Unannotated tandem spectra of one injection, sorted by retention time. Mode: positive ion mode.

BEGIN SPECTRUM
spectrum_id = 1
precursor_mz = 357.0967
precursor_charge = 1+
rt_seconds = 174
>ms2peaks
72.081 / 23
146.036 / 13
147.044 / 11
161.059 / 100
162.067 / 20
179.034 / 44
339.086 / 13
END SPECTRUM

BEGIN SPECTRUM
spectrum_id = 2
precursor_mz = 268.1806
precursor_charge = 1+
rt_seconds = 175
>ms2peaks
74.097 / 100
128.118 / 6
140.118 / 6
175.123 / 12
195.091 / 46
268.180 / 16
END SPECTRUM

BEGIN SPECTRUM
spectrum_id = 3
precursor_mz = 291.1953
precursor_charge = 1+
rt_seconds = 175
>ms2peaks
67.055 / 8
79.055 / 9
81.070 / 14
93.070 / 9
107.086 / 9
119.086 / 9
131.085 / 9
135.080 / 14
137.060 / 100
147.080 / 9
149.096 / 16
231.101 / 10
249.112 / 9
291.195 / 38
END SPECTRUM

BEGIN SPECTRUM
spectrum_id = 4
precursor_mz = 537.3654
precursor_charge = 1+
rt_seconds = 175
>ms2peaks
98.097 / 6
180.138 / 5
223.144 / 100
224.148 / 7
241.154 / 10
297.181 / 41
317.222 / 29
335.232 / 5
360.228 / 12
END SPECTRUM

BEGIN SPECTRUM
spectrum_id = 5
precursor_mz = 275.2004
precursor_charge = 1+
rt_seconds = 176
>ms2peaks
65.000 / 29
81.070 / 36
91.055 / 32
93.070 / 26
95.086 / 23
105.070 / 44
107.086 / 35
119.086 / 49
131.085 / 29
133.101 / 58
145.101 / 31
147.117 / 65
159.117 / 30
275.200 / 100
END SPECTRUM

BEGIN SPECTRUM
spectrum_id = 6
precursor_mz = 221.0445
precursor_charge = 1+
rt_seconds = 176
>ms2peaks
105.034 / 1
107.049 / 2
133.028 / 1
135.044 / 5
137.060 / 1
163.039 / 18
164.042 / 1
165.055 / 1
177.054 / 1
191.034 / 3
192.041 / 1
193.049 / 2
206.021 / 3
221.044 / 100
END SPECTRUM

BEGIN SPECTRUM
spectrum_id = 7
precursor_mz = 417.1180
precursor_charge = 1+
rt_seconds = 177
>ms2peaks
114.091 / 5
133.065 / 8
161.059 / 20
163.039 / 5
167.070 / 16
179.034 / 68
180.078 / 6
181.049 / 7
191.070 / 9
192.078 / 19
193.086 / 4
207.029 / 100
208.033 / 5
END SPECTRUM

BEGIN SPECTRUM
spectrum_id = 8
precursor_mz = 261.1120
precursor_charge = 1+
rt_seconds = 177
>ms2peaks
107.049 / 7
131.085 / 6
141.070 / 10
159.080 / 10
169.065 / 12
170.071 / 6
174.067 / 9
186.067 / 15
189.091 / 44
191.107 / 5
201.091 / 100
202.094 / 7
219.101 / 64
261.108 / 9
END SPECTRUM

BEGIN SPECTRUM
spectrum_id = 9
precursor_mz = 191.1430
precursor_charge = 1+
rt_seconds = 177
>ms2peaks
71.050 / 29
93.070 / 15
105.070 / 20
107.086 / 64
109.101 / 66
121.101 / 51
123.080 / 21
131.085 / 43
133.101 / 38
135.080 / 37
147.117 / 28
149.132 / 19
173.132 / 52
191.143 / 100
END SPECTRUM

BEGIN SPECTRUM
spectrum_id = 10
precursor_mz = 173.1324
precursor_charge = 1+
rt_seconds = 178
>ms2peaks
81.070 / 3
105.070 / 3
119.086 / 4
131.085 / 55
131.930 / 2
144.093 / 3
145.101 / 18
149.940 / 3
158.109 / 14
173.132 / 100
END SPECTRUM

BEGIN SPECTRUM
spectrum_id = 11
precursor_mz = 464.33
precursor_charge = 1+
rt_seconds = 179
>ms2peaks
154.122 / 18
172.133 / 5
180.138 / 5
223.144 / 100
224.147 / 17
241.154 / 31
242.158 / 6
317.222 / 38
318.225 / 14
335.232 / 13
336.235 / 6
END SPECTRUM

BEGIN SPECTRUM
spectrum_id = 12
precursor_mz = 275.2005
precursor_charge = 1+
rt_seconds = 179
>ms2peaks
67.055 / 25
69.070 / 24
81.070 / 34
91.054 / 32
95.086 / 28
105.070 / 59
107.086 / 34
119.086 / 63
131.085 / 33
133.101 / 72
145.101 / 29
147.117 / 66
258.112 / 21
275.200 / 100
END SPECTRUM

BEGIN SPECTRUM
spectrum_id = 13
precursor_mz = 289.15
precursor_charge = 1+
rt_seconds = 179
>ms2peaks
94.065 / 12
195.091 / 100
196.095 / 22
289.152 / 21
END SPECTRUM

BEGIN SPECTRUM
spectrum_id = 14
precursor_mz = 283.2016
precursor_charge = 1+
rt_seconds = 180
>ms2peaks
61.040 / 20
69.070 / 59
85.040 / 33
95.086 / 15
97.040 / 7
109.101 / 8
113.096 / 12
137.096 / 10
153.102 / 24
154.122 / 25
155.106 / 60
215.139 / 100
216.141 / 5
283.201 / 7
END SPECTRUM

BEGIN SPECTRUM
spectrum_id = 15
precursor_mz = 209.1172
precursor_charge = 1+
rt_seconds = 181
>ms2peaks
55.055 / 32
67.055 / 37
69.070 / 26
79.055 / 59
81.070 / 51
93.070 / 96
95.086 / 100
107.049 / 24
107.086 / 79
121.101 / 27
135.117 / 77
145.101 / 67
163.111 / 53
203.938 / 40
END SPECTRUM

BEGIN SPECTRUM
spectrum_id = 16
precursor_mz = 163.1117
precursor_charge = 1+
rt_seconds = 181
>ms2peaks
79.055 / 39
81.070 / 19
84.960 / 45
93.070 / 61
95.086 / 19
105.070 / 23
107.049 / 19
107.086 / 56
113.964 / 19
117.070 / 33
119.086 / 20
135.117 / 36
145.101 / 65
163.111 / 100
END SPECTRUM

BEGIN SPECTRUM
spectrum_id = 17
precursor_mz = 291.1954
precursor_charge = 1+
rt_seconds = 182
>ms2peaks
64.097 / 39
67.055 / 36
79.055 / 38
81.070 / 55
93.070 / 47
95.086 / 36
107.049 / 63
107.086 / 39
119.086 / 47
135.080 / 80
145.101 / 34
149.096 / 62
273.185 / 36
291.194 / 100
END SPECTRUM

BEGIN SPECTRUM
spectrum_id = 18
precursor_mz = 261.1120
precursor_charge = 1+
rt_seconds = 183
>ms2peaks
64.000 / 17
131.085 / 6
133.101 / 5
141.070 / 10
159.080 / 9
169.064 / 7
174.068 / 8
175.075 / 6
186.068 / 17
189.091 / 46
201.091 / 100
202.094 / 9
219.101 / 58
261.111 / 7
END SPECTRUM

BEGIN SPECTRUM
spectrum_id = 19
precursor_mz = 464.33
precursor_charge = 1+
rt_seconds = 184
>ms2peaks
98.097 / 7
154.122 / 15
172.133 / 6
180.138 / 5
223.144 / 100
224.147 / 18
241.154 / 51
242.158 / 10
317.222 / 25
318.225 / 8
335.232 / 12
336.236 / 4
360.228 / 11
END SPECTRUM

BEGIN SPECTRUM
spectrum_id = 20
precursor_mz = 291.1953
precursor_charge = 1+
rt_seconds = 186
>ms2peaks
69.070 / 35
81.070 / 58
93.070 / 39
95.086 / 39
105.070 / 34
107.049 / 69
107.086 / 36
119.086 / 44
121.065 / 34
131.085 / 39
135.080 / 90
145.101 / 34
149.096 / 75
291.195 / 100
END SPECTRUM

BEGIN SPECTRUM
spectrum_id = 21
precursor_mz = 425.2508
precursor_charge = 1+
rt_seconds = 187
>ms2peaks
64.897 / 21
69.070 / 4
114.091 / 19
120.110 / 4
120.938 / 3
122.853 / 3
229.074 / 6
300.928 / 3
307.122 / 5
317.937 / 3
329.142 / 4
330.938 / 3
347.153 / 13
425.252 / 100
END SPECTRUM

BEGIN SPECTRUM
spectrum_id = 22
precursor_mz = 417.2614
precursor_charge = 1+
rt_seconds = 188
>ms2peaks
60.065 / 4
97.013 / 3
114.091 / 9
162.089 / 4
167.070 / 43
181.049 / 20
191.070 / 5
247.193 / 4
260.220 / 4
314.829 / 4
399.250 / 21
402.305 / 4
417.262 / 100
END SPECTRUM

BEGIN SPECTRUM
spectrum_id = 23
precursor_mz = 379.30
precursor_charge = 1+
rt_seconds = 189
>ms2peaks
86.097 / 9
155.118 / 100
156.121 / 62
157.123 / 5
223.180 / 4
224.184 / 6
249.196 / 10
250.199 / 23
293.204 / 5
END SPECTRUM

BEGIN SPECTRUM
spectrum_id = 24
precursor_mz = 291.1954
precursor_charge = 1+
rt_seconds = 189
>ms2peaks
79.055 / 51
81.070 / 88
93.070 / 63
95.086 / 69
107.049 / 78
107.086 / 50
119.086 / 77
131.085 / 53
135.080 / 100
145.101 / 50
147.080 / 56
149.096 / 86
161.096 / 53
291.194 / 84
END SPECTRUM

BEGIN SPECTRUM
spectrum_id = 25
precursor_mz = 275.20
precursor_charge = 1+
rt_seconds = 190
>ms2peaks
67.055 / 36
81.070 / 34
91.054 / 40
93.070 / 36
95.086 / 35
105.070 / 75
107.086 / 39
119.085 / 70
121.101 / 28
131.085 / 29
133.101 / 97
145.101 / 34
147.117 / 72
275.200 / 100
END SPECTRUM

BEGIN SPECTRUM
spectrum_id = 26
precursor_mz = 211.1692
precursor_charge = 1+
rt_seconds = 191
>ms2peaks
67.055 / 17
81.070 / 39
83.086 / 16
95.049 / 31
95.086 / 30
99.081 / 100
105.070 / 20
109.101 / 31
119.086 / 27
121.101 / 16
123.117 / 23
137.096 / 28
147.117 / 36
155.106 / 23
END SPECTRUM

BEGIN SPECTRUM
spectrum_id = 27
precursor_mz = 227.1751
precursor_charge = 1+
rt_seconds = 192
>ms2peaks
69.070 / 7
81.070 / 28
98.097 / 15
99.081 / 13
142.086 / 12
171.112 / 100
185.118 / 6
227.175 / 43
END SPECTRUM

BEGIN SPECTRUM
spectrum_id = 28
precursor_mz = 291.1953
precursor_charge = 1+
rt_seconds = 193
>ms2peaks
67.055 / 36
79.055 / 40
81.070 / 63
93.070 / 42
95.086 / 40
105.070 / 42
107.049 / 54
107.086 / 50
109.065 / 36
119.086 / 46
135.080 / 100
149.096 / 48
273.184 / 35
291.195 / 86
END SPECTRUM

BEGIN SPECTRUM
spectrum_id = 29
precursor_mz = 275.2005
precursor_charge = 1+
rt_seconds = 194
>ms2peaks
55.055 / 27
67.055 / 24
81.070 / 35
91.055 / 36
93.070 / 33
95.086 / 32
105.070 / 71
107.086 / 30
119.086 / 72
131.085 / 24
133.101 / 89
145.101 / 26
147.117 / 72
275.200 / 100
END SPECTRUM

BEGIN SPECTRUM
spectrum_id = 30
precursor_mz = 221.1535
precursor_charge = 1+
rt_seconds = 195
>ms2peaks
67.055 / 21
79.055 / 32
81.070 / 19
91.054 / 27
93.070 / 100
95.086 / 14
107.086 / 30
119.086 / 38
121.101 / 33
161.132 / 39
175.147 / 13
185.132 / 23
203.143 / 20
221.153 / 19
END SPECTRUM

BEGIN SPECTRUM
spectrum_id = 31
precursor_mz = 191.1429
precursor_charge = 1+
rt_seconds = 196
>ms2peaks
71.050 / 44
93.070 / 19
105.070 / 33
107.086 / 88
109.101 / 90
121.101 / 72
131.085 / 52
133.101 / 56
135.080 / 34
145.101 / 23
147.117 / 34
149.133 / 25
173.132 / 68
191.143 / 100
END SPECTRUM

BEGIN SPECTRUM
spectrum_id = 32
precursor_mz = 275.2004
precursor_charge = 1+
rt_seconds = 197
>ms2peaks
81.070 / 39
91.055 / 42
93.070 / 33
95.086 / 30
105.070 / 81
107.086 / 36
119.085 / 65
121.101 / 26
131.085 / 29
133.101 / 92
145.101 / 38
147.116 / 82
159.117 / 31
275.200 / 100
END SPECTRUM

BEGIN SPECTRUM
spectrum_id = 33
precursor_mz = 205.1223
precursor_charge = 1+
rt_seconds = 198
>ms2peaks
69.034 / 17
93.070 / 8
95.049 / 10
95.086 / 9
107.085 / 9
109.065 / 100
119.086 / 8
121.101 / 7
123.080 / 7
145.101 / 20
159.116 / 12
163.111 / 9
187.111 / 7
205.121 / 15
END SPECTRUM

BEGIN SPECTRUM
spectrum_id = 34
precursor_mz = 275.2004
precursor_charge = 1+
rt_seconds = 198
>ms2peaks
55.055 / 27
67.055 / 35
81.070 / 51
91.054 / 48
93.070 / 40
95.086 / 31
105.070 / 82
107.086 / 41
119.085 / 80
131.085 / 30
133.101 / 100
145.101 / 39
147.117 / 75
275.200 / 87
END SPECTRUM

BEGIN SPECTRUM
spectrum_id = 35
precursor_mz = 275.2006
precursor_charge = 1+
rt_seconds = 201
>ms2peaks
67.055 / 31
69.070 / 28
81.070 / 39
91.055 / 38
93.070 / 38
95.086 / 29
105.070 / 70
107.086 / 32
119.086 / 73
131.085 / 26
133.101 / 100
145.101 / 31
147.117 / 66
275.200 / 84
END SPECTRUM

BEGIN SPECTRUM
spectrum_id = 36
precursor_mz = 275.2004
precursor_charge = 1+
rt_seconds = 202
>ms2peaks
67.055 / 33
79.055 / 28
81.070 / 48
91.055 / 51
93.070 / 42
95.086 / 37
105.070 / 82
107.086 / 39
119.086 / 82
131.085 / 32
133.101 / 100
145.101 / 28
147.117 / 74
275.200 / 85
END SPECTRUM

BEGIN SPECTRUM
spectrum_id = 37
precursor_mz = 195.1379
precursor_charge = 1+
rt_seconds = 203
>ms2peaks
67.055 / 55
79.055 / 30
81.034 / 38
81.070 / 100
91.054 / 29
93.070 / 58
95.086 / 52
107.086 / 40
118.925 / 23
133.101 / 32
135.117 / 50
149.133 / 22
159.117 / 28
195.138 / 23
END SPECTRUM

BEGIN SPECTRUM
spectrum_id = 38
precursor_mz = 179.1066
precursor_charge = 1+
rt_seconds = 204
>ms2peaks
91.055 / 5
93.070 / 21
95.049 / 5
105.070 / 12
107.086 / 44
119.085 / 6
121.065 / 15
133.101 / 100
134.104 / 6
135.117 / 6
137.060 / 6
137.096 / 4
161.096 / 54
179.107 / 81
END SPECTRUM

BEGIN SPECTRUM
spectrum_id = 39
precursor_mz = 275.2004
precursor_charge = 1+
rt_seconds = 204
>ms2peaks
67.055 / 26
69.070 / 25
81.070 / 44
91.055 / 41
93.070 / 38
95.086 / 33
105.070 / 84
107.086 / 33
119.086 / 85
131.085 / 30
133.101 / 94
147.117 / 85
159.117 / 25
275.200 / 100
END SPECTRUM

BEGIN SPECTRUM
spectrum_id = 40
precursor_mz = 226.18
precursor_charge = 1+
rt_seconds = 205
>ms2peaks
55.055 / 29
57.071 / 27
69.070 / 35
81.070 / 77
83.086 / 75
93.070 / 28
95.086 / 67
97.101 / 52
107.086 / 49
121.101 / 38
163.148 / 52
171.113 / 27
180.174 / 100
226.180 / 27
END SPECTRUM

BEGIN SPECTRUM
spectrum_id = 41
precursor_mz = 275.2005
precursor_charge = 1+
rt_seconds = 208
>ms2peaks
67.055 / 28
81.070 / 43
91.055 / 50
93.070 / 37
95.086 / 38
105.070 / 84
107.086 / 38
119.086 / 91
121.101 / 31
131.086 / 28
133.101 / 87
145.101 / 31
147.117 / 86
275.200 / 100
END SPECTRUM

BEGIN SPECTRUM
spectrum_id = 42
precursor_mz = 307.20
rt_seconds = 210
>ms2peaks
63.946 / 11
69.070 / 5
178.122 / 18
179.106 / 31
196.133 / 14
204.101 / 5
222.112 / 100
223.115 / 6
307.202 / 6
END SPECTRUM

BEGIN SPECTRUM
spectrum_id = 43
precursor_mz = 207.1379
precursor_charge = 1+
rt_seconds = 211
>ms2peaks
97.065 / 31
107.086 / 27
109.065 / 100
111.080 / 92
115.964 / 25
119.085 / 29
123.081 / 25
147.116 / 64
149.096 / 43
151.075 / 43
165.127 / 31
184.969 / 31
189.127 / 57
207.137 / 51
END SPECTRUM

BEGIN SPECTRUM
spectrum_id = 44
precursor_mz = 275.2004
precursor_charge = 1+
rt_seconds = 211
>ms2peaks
64.003 / 38
67.055 / 35
81.070 / 41
91.054 / 34
93.070 / 40
95.086 / 43
105.070 / 83
107.086 / 36
119.086 / 64
131.085 / 29
133.101 / 80
147.116 / 74
159.117 / 29
275.200 / 100
END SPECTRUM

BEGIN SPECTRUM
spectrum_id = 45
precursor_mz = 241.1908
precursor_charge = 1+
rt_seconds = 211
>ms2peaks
69.070 / 10
95.086 / 44
112.112 / 19
113.096 / 14
141.102 / 9
155.081 / 6
156.101 / 11
185.093 / 7
185.128 / 100
186.133 / 6
208.883 / 9
241.191 / 35
END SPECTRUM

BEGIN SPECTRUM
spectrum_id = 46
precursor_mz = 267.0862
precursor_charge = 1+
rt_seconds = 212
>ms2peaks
81.070 / 4
188.046 / 9
191.033 / 7
205.049 / 6
206.057 / 16
216.042 / 7
219.028 / 30
221.044 / 10
223.060 / 18
237.039 / 100
238.043 / 7
251.054 / 6
252.062 / 37
267.086 / 86
END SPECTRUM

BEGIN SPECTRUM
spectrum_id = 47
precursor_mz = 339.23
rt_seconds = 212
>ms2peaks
61.040 / 6
100.039 / 7
192.138 / 9
193.122 / 11
210.148 / 8
211.133 / 24
233.059 / 17
235.144 / 33
237.090 / 18
253.154 / 8
265.085 / 100
265.154 / 32
281.080 / 26
295.096 / 79
END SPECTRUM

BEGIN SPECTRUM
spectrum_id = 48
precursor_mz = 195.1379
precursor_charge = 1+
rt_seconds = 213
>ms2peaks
67.055 / 56
69.070 / 19
79.055 / 27
81.070 / 100
91.055 / 31
93.070 / 68
95.086 / 54
107.086 / 35
133.101 / 42
135.117 / 73
149.132 / 31
159.117 / 23
177.127 / 25
195.138 / 25
END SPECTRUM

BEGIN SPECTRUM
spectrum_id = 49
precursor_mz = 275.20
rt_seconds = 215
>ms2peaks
79.055 / 27
81.070 / 57
91.055 / 53
93.070 / 39
95.086 / 35
105.070 / 74
107.086 / 32
119.086 / 78
131.085 / 31
133.101 / 100
145.101 / 32
147.117 / 71
159.117 / 28
275.200 / 95
END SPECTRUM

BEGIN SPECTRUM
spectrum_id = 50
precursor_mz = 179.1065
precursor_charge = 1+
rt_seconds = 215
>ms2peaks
81.070 / 13
93.070 / 35
95.049 / 18
95.086 / 19
105.070 / 21
107.086 / 55
119.086 / 13
121.065 / 18
133.101 / 100
137.096 / 16
155.975 / 15
161.096 / 69
174.985 / 13
179.106 / 98
END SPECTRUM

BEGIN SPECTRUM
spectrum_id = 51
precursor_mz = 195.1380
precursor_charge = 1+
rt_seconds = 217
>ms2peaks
67.055 / 45
69.070 / 19
79.055 / 24
81.070 / 100
91.055 / 28
93.070 / 62
95.086 / 39
107.086 / 38
118.925 / 28
133.101 / 41
135.117 / 56
153.091 / 26
159.116 / 22
195.138 / 40
END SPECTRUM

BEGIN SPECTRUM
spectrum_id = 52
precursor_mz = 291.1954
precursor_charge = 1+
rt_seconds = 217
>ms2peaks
79.055 / 54
81.070 / 88
93.070 / 60
95.086 / 46
105.070 / 48
107.049 / 77
107.086 / 44
119.086 / 67
131.085 / 53
135.080 / 88
145.101 / 43
147.080 / 45
149.096 / 100
291.195 / 100
END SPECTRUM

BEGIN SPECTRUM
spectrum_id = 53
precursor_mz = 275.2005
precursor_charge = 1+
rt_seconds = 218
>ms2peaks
67.055 / 27
69.070 / 24
81.070 / 41
91.054 / 40
93.070 / 31
95.086 / 27
105.070 / 76
107.086 / 32
119.086 / 69
131.085 / 31
133.101 / 92
145.101 / 33
147.117 / 67
275.200 / 100
END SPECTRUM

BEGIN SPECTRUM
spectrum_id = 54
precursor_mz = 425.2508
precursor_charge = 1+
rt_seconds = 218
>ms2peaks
69.070 / 9
81.070 / 6
95.086 / 5
106.935 / 4
109.065 / 5
109.101 / 4
114.092 / 10
120.102 / 4
125.096 / 5
161.859 / 4
240.108 / 4
269.136 / 6
278.860 / 4
425.251 / 100
END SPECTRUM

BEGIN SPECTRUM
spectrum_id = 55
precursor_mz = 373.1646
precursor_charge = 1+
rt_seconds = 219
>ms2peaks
64.057 / 24
129.070 / 14
137.060 / 100
151.075 / 64
157.065 / 31
175.075 / 13
189.091 / 51
221.060 / 26
221.095 / 23
225.091 / 14
253.086 / 28
253.122 / 53
267.101 / 32
285.112 / 39
END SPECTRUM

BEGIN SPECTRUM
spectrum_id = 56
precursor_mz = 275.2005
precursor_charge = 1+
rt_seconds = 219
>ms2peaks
67.055 / 36
79.055 / 29
81.070 / 59
91.055 / 54
93.070 / 41
95.086 / 41
105.070 / 81
107.086 / 39
119.086 / 80
131.085 / 28
133.101 / 100
145.101 / 33
147.117 / 61
275.200 / 72
END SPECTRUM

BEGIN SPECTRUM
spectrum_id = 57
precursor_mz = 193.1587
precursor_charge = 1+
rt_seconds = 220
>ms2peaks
69.070 / 14
81.070 / 17
91.054 / 8
93.070 / 53
95.086 / 11
105.070 / 12
107.086 / 50
109.065 / 18
119.086 / 22
133.101 / 21
135.117 / 100
137.096 / 10
175.148 / 24
193.159 / 23
END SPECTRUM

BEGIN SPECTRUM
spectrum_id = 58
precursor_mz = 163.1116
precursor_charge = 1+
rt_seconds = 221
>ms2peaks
69.034 / 15
84.960 / 8
91.055 / 6
93.070 / 38
105.070 / 10
107.086 / 100
113.964 / 11
117.070 / 6
119.086 / 13
121.101 / 38
135.081 / 7
135.117 / 99
145.101 / 47
163.112 / 83
END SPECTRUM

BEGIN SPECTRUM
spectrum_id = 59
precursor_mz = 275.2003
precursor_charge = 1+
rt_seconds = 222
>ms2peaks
55.055 / 26
67.055 / 29
81.070 / 51
91.055 / 45
93.070 / 43
95.086 / 33
105.070 / 83
107.086 / 34
119.086 / 83
131.086 / 33
133.101 / 92
145.101 / 30
147.117 / 73
275.200 / 100
END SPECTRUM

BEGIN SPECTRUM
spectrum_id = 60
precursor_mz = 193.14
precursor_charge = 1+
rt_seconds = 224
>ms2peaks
100.076 / 8
119.049 / 100
120.053 / 16
193.142 / 11
END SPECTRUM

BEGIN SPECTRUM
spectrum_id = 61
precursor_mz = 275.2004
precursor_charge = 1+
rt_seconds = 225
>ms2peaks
67.055 / 27
79.055 / 25
81.070 / 41
91.055 / 53
93.070 / 36
95.086 / 35
105.070 / 83
107.086 / 25
119.086 / 75
133.101 / 96
145.101 / 37
147.117 / 80
159.117 / 27
275.200 / 100
END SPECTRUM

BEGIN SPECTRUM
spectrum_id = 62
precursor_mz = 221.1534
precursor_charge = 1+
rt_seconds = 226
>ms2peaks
67.055 / 23
79.055 / 32
81.070 / 17
91.054 / 21
93.070 / 100
95.086 / 15
107.086 / 25
119.085 / 40
121.101 / 35
161.132 / 34
175.148 / 16
185.132 / 23
203.143 / 16
221.153 / 26
END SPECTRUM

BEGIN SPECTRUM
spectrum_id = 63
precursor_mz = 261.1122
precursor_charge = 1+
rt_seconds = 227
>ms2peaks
131.086 / 7
141.070 / 10
159.081 / 8
169.065 / 11
170.073 / 6
174.068 / 9
175.075 / 5
186.067 / 13
189.091 / 45
191.107 / 5
201.091 / 100
202.094 / 8
219.101 / 60
261.112 / 7
END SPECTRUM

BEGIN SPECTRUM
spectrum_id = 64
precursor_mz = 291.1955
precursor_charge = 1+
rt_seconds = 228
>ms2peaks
57.034 / 52
67.055 / 41
79.055 / 43
81.070 / 59
93.070 / 61
95.086 / 39
105.070 / 45
107.086 / 49
109.065 / 63
119.085 / 53
131.085 / 52
135.080 / 100
149.096 / 45
291.194 / 58
END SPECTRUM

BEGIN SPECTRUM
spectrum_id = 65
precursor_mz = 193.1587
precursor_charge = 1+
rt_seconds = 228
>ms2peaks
81.070 / 18
93.070 / 27
95.086 / 20
105.070 / 26
107.086 / 67
111.080 / 25
119.049 / 36
119.086 / 33
133.101 / 47
135.117 / 100
137.096 / 28
175.148 / 67
179.070 / 15
193.158 / 71
END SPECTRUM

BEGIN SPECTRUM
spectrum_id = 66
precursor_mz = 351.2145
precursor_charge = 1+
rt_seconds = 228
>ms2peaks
57.071 / 21
67.055 / 34
79.055 / 17
81.070 / 29
85.065 / 17
93.070 / 23
95.086 / 17
97.101 / 11
107.086 / 19
109.101 / 25
119.086 / 12
133.101 / 11
147.117 / 13
351.214 / 100
END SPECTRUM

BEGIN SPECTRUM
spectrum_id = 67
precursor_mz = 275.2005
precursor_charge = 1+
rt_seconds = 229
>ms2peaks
67.055 / 28
81.070 / 41
91.055 / 43
93.070 / 36
95.086 / 36
105.070 / 79
107.086 / 28
119.086 / 78
131.085 / 26
133.101 / 96
145.101 / 33
147.117 / 74
159.117 / 25
275.200 / 100
END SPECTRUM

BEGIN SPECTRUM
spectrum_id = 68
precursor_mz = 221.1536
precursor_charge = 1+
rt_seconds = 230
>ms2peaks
67.055 / 19
79.055 / 34
81.070 / 27
91.054 / 18
93.070 / 100
107.086 / 39
119.086 / 34
121.101 / 29
147.080 / 15
161.132 / 39
185.132 / 20
203.142 / 14
207.101 / 25
221.153 / 24
END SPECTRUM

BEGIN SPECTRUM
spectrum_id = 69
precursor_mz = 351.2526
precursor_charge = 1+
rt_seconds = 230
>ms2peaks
57.071 / 55
67.055 / 100
79.055 / 42
81.070 / 64
85.065 / 52
93.070 / 49
95.086 / 41
97.101 / 22
107.086 / 48
109.101 / 48
121.101 / 22
133.101 / 29
135.117 / 21
147.117 / 21
END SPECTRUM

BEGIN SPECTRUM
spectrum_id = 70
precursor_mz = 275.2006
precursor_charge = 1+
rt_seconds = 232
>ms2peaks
67.055 / 30
81.070 / 42
91.055 / 44
93.070 / 38
95.086 / 31
105.070 / 84
107.086 / 32
119.086 / 81
133.101 / 100
145.101 / 36
147.117 / 82
159.117 / 29
161.133 / 27
275.200 / 99
END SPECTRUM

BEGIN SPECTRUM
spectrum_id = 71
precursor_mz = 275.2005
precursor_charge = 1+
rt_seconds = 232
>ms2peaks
67.055 / 37
69.070 / 32
79.055 / 33
81.070 / 56
91.055 / 53
93.070 / 50
95.086 / 40
105.070 / 90
107.086 / 43
119.086 / 77
133.101 / 100
145.101 / 35
147.117 / 84
275.200 / 80
END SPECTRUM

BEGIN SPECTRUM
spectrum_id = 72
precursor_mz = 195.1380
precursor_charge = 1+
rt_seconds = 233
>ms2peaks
67.055 / 54
79.055 / 33
81.034 / 54
81.070 / 100
91.055 / 26
93.070 / 73
95.086 / 56
107.086 / 35
121.065 / 27
133.101 / 39
135.117 / 60
149.132 / 26
159.117 / 31
195.137 / 25
END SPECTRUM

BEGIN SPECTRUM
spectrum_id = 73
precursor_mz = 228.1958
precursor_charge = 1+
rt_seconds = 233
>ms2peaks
55.055 / 21
67.055 / 53
69.070 / 27
81.070 / 52
83.086 / 48
93.070 / 13
95.086 / 100
97.102 / 30
107.086 / 11
109.101 / 88
119.086 / 17
133.101 / 20
175.148 / 19
212.065 / 46
END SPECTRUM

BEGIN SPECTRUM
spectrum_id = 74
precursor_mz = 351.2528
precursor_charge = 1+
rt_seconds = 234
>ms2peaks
57.071 / 46
67.055 / 100
79.055 / 39
81.070 / 64
85.065 / 41
93.070 / 50
95.086 / 38
107.086 / 58
109.101 / 52
119.086 / 22
121.101 / 21
135.117 / 24
137.060 / 26
147.116 / 23
END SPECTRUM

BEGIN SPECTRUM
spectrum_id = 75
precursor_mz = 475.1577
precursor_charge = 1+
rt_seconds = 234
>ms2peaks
60.056 / 2
93.071 / 2
107.086 / 2
117.927 / 2
237.782 / 2
342.967 / 2
389.919 / 2
465.367 / 2
475.157 / 100
END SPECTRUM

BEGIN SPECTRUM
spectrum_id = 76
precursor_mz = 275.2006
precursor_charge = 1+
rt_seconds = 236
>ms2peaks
67.055 / 31
81.070 / 45
91.055 / 52
93.070 / 38
95.086 / 34
105.070 / 100
107.086 / 34
119.086 / 93
131.085 / 34
133.101 / 100
145.101 / 34
147.117 / 90
159.117 / 31
275.200 / 96
END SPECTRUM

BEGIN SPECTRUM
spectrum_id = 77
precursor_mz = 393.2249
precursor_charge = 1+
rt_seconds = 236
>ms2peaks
63.905 / 22
63.909 / 31
83.011 / 6
107.086 / 5
149.023 / 22
150.027 / 6
315.190 / 18
333.203 / 100
334.205 / 6
362.268 / 27
393.223 / 40
END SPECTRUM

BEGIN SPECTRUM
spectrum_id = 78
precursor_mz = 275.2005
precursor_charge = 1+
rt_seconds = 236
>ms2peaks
67.055 / 34
69.070 / 30
79.055 / 34
81.070 / 51
91.055 / 54
93.070 / 43
95.086 / 36
105.070 / 96
107.086 / 38
119.086 / 89
133.101 / 100
145.101 / 34
147.117 / 74
275.200 / 87
END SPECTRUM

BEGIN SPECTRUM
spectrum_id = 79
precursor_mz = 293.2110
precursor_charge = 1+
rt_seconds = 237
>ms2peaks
55.055 / 48
67.055 / 54
79.055 / 55
81.070 / 100
83.086 / 48
93.070 / 62
95.049 / 50
95.086 / 67
105.070 / 49
107.086 / 78
119.086 / 67
121.101 / 48
133.101 / 49
275.200 / 62
END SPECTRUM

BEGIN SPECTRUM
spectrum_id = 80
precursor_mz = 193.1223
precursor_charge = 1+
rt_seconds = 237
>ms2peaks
55.055 / 14
71.050 / 9
83.050 / 5
91.054 / 7
93.070 / 16
99.044 / 39
105.070 / 41
107.086 / 7
119.086 / 27
133.101 / 100
147.117 / 34
157.101 / 7
175.112 / 12
193.122 / 12
END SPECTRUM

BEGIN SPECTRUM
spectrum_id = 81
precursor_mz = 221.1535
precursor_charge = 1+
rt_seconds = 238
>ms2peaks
67.055 / 18
79.055 / 34
81.070 / 25
91.055 / 20
93.070 / 100
95.086 / 19
107.086 / 32
119.086 / 39
121.101 / 36
161.132 / 36
175.148 / 19
185.132 / 20
203.143 / 19
221.153 / 22
END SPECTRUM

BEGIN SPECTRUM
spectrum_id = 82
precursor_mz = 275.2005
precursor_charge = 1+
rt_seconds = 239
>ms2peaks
67.055 / 30
69.070 / 26
81.070 / 45
91.055 / 53
93.070 / 40
95.086 / 32
105.070 / 92
107.086 / 31
119.086 / 84
131.086 / 27
133.101 / 93
145.101 / 31
147.117 / 77
275.200 / 100
END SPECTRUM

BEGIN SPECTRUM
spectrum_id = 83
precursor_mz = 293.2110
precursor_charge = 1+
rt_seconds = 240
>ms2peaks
67.055 / 82
69.070 / 51
79.055 / 47
81.070 / 100
93.070 / 66
95.050 / 67
95.086 / 63
105.070 / 58
107.086 / 55
119.086 / 50
121.101 / 47
133.101 / 45
137.096 / 84
293.210 / 52
END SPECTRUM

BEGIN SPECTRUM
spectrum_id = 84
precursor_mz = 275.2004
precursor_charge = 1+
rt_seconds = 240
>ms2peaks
67.055 / 39
79.055 / 30
81.070 / 54
91.055 / 63
93.070 / 50
95.086 / 43
105.070 / 98
107.086 / 37
119.086 / 98
131.085 / 31
133.101 / 100
145.101 / 31
147.117 / 84
275.200 / 84
END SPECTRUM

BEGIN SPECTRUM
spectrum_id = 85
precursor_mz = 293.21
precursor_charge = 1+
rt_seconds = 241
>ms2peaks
67.055 / 61
69.070 / 42
79.055 / 42
81.070 / 100
91.055 / 53
93.070 / 58
95.049 / 57
95.086 / 65
105.070 / 49
107.086 / 63
119.086 / 69
137.096 / 62
275.200 / 41
293.210 / 59
END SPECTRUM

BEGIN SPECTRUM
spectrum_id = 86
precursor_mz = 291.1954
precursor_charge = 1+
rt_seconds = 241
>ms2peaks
55.055 / 30
57.034 / 30
67.055 / 33
79.055 / 42
81.070 / 60
105.070 / 35
107.086 / 38
109.065 / 48
117.070 / 32
119.086 / 67
131.085 / 40
135.080 / 100
145.101 / 46
147.080 / 49
END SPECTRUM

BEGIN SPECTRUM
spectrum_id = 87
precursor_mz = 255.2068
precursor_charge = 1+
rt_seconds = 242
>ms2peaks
64.966 / 11
67.055 / 15
69.070 / 10
72.081 / 12
109.101 / 60
126.128 / 29
127.112 / 12
129.030 / 11
155.117 / 15
157.101 / 9
170.118 / 10
195.138 / 10
199.144 / 100
255.207 / 33
END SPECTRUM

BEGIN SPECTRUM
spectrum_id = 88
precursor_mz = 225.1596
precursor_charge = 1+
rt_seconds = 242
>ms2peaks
98.097 / 9
100.112 / 13
113.035 / 100
169.097 / 34
END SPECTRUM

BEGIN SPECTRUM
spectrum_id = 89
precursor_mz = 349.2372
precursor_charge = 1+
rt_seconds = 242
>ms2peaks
55.055 / 67
67.055 / 73
79.055 / 90
81.070 / 92
93.070 / 100
95.086 / 70
105.070 / 74
107.086 / 95
119.086 / 71
133.101 / 86
145.101 / 72
147.116 / 63
149.096 / 68
159.116 / 66
END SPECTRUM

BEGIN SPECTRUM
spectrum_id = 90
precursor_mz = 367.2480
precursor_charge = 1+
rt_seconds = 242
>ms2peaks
57.071 / 91
67.055 / 74
79.055 / 47
81.070 / 79
83.049 / 39
85.065 / 62
93.070 / 61
95.086 / 41
97.101 / 46
107.086 / 61
119.086 / 49
137.096 / 100
163.112 / 55
275.201 / 57
END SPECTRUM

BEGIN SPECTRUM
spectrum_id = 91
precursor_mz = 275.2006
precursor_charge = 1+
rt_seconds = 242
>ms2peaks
67.055 / 26
81.070 / 44
91.055 / 52
93.070 / 36
95.086 / 36
105.070 / 85
107.086 / 28
119.086 / 81
131.085 / 27
133.101 / 89
145.101 / 34
147.117 / 73
159.117 / 29
275.200 / 100
END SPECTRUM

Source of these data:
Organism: Euphorbiaceae
Instrument: Q-Exactive Plus
Preparation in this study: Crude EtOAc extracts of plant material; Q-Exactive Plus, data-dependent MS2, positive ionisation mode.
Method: Q-Exactive Plus, ddMS2, positive mode
Extract: ethyl acetate
Setting: New Caledonia
Material: plant crude extract
Data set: New Caledonian Euphorbiaceae part1
Repository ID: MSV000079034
